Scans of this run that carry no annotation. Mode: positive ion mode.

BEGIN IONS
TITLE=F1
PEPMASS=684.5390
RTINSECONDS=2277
73.050 70
147.067 185
191.007 42
207.034 260
207.047 43
221.088 161
266.992 200
281.050 204
325.009 36
341.012 999
355.067 692
355.098 38
400.962 60
400.984 60
425.322 62
429.082 768
429.104 432
474.989 22
537.480 233
551.504 94
END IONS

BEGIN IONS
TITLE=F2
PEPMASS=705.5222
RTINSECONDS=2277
196.871 69
647.503 999
END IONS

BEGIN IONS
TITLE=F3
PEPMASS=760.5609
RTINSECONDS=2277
258.820 138
281.030 288
281.054 288
283.045 696
311.255 999
313.265 664
313.284 235
325.991 77
343.019 238
355.068 81
416.019 87
417.036 263
546.618 301
549.474 659
549.501 603
END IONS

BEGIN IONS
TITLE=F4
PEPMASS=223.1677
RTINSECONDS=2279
65.041 70
75.028 88
93.028 131
107.087 35
118.994 74
121.030 37
149.020 999
162.966 87
164.986 627
176.984 45
190.998 705
193.118 662
207.019 152
207.030 911
223.166 152
END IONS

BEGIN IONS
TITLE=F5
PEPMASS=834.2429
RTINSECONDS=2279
254.833 49
268.009 50
281.065 103
355.067 116
356.074 87
357.066 58
834.241 999
END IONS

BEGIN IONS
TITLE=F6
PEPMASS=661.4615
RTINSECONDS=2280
405.206 571
405.231 999
489.336 470
489.359 157
END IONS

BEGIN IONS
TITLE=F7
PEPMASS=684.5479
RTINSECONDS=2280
147.063 64
207.028 38
207.034 29
207.041 86
221.086 187
250.964 42
266.995 227
267.007 32
281.060 33
295.102 23
341.025 999
355.059 75
355.077 125
411.316 107
425.329 109
429.063 165
429.085 274
430.080 124
END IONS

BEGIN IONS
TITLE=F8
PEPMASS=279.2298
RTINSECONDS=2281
65.041 35
77.041 37
93.035 35
121.029 116
149.023 999
154.081 20
171.035 36
173.051 76
201.046 388
END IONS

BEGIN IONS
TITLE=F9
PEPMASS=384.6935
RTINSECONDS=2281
69.069 88
79.052 47
80.947 36
83.089 193
86.064 49
109.104 111
135.123 62
184.178 144
282.278 89
321.321 570
338.328 244
338.343 999
END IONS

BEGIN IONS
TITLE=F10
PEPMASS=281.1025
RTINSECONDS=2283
67.055 215
80.955 59
93.037 63
107.085 136
123.031 219
149.019 658
150.027 999
151.028 950
174.050 260
201.056 280
202.047 561
203.052 937
265.016 428
END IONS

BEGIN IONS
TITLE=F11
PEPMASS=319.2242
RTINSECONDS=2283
80.951 978
157.049 189
165.066 388
203.049 430
237.109 930
274.132 999
END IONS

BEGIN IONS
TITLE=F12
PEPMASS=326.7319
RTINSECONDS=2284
77.034 76
80.948 120
80.977 78
98.985 999
152.060 125
152.072 107
168.058 44
174.993 144
215.019 146
215.029 330
229.100 131
233.038 33
251.045 34
END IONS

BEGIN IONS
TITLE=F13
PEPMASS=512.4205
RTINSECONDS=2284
70.065 26
177.121 41
256.260 755
256.278 98
274.270 152
283.260 999
END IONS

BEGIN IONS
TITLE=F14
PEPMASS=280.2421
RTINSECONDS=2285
66.046 68
77.040 37
78.042 37
93.033 94
94.040 20
121.027 84
122.033 93
149.022 999
150.027 756
154.072 87
171.039 37
172.041 73
174.055 101
183.038 28
184.027 114
201.044 423
202.051 731
END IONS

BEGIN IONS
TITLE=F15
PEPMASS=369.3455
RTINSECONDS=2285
60.083 365
80.952 137
324.322 999
369.345 438
END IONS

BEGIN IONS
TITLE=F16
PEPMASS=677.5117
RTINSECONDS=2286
399.343 250
659.546 161
677.505 999
END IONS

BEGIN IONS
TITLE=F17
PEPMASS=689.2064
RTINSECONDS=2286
73.049 65
109.102 79
147.068 92
342.039 422
433.293 317
537.481 705
689.214 999
END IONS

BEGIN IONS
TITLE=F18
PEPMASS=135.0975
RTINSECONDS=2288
51.028 885
65.045 999
68.982 686
105.068 423
109.011 862
END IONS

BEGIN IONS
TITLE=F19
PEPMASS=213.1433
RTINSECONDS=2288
152.054 50
167.058 53
168.060 123
169.077 26
182.079 73
183.075 110
184.086 55
194.071 38
195.082 57
196.087 999
197.095 588
211.094 207
211.103 108
END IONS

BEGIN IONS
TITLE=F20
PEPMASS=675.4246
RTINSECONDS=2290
80.947 11
523.460 36
617.525 39
675.417 999
END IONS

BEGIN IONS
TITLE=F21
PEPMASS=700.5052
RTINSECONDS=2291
119.083 550
185.088 449
256.826 117
345.808 204
413.293 149
427.316 530
441.302 239
455.336 235
495.408 82
521.368 84
537.482 795
537.494 255
537.514 255
654.458 581
655.426 291
655.459 389
683.396 383
700.497 999
END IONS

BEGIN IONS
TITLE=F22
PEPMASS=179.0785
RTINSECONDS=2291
65.042 56
77.042 184
80.053 313
92.052 369
96.900 999
119.060 76
136.014 245
136.022 327
149.095 342
163.029 89
164.039 359
END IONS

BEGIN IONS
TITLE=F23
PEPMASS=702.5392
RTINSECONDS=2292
107.091 309
133.086 534
192.030 207
497.382 999
END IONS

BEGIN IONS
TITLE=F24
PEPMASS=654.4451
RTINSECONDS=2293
119.087 995
120.090 235
125.101 20
251.150 28
256.820 29
654.450 999
END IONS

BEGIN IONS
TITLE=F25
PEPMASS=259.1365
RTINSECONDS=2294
84.087 148
129.061 183
241.129 999
END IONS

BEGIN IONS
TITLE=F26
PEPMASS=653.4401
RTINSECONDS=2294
91.058 116
119.085 999
133.061 44
653.442 868
END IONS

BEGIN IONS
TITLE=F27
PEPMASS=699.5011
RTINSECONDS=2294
119.085 318
120.092 68
133.066 38
135.083 39
240.237 19
385.291 49
386.294 24
426.334 17
520.378 166
534.352 19
653.418 85
654.391 32
654.451 775
699.508 999
END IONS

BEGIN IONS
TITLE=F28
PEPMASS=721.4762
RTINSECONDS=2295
69.046 295
119.085 323
397.273 189
653.444 999
663.458 61
721.472 223
END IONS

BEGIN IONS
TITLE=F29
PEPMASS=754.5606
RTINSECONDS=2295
119.084 57
297.268 90
653.436 999
754.557 859
END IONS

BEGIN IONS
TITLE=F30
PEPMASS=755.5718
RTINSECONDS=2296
102.127 45
198.863 95
488.656 297
556.577 158
575.631 268
755.568 999
END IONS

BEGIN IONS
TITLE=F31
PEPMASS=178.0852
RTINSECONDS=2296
77.046 53
91.054 605
109.015 126
120.080 265
162.040 999
END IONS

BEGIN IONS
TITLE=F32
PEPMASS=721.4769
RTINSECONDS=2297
69.046 41
119.090 107
653.432 999
END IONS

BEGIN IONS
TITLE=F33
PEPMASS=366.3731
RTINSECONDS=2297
55.062 69
69.068 154
83.090 243
95.088 204
100.072 93
109.104 48
111.116 122
114.087 50
149.135 113
261.248 150
331.328 169
349.336 238
349.352 173
366.371 999
END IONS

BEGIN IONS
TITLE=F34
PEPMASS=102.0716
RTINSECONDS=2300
58.066 999
61.931 24
72.079 82
74.096 192
END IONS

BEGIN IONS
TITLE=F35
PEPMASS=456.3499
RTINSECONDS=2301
81.077 294
101.056 437
227.201 999
438.362 455
END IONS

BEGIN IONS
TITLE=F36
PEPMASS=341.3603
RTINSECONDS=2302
57.075 30
58.077 30
65.047 24
80.948 67
88.077 56
91.055 57
152.067 24
165.072 70
167.086 26
215.028 43
228.097 97
229.046 142
247.046 78
251.044 78
341.360 999
END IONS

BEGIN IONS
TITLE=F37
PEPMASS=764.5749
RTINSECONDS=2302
102.121 339
140.984 265
314.771 792
482.354 491
500.366 999
500.393 250
552.614 525
706.645 594
END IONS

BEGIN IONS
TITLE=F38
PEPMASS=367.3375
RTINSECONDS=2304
55.061 193
80.947 469
367.334 999
END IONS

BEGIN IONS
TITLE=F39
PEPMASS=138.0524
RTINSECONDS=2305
50.016 330
65.041 857
70.977 550
77.042 999
92.055 268
93.061 900
96.040 274
111.005 98
121.062 103
END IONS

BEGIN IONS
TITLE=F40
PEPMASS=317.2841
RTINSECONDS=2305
80.950 421
82.944 142
174.019 824
256.261 999
END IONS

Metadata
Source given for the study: vinegar
Instrument: Agilent 5977B,  TripleTOF5600
Run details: material: commercial vinegar
Dataset: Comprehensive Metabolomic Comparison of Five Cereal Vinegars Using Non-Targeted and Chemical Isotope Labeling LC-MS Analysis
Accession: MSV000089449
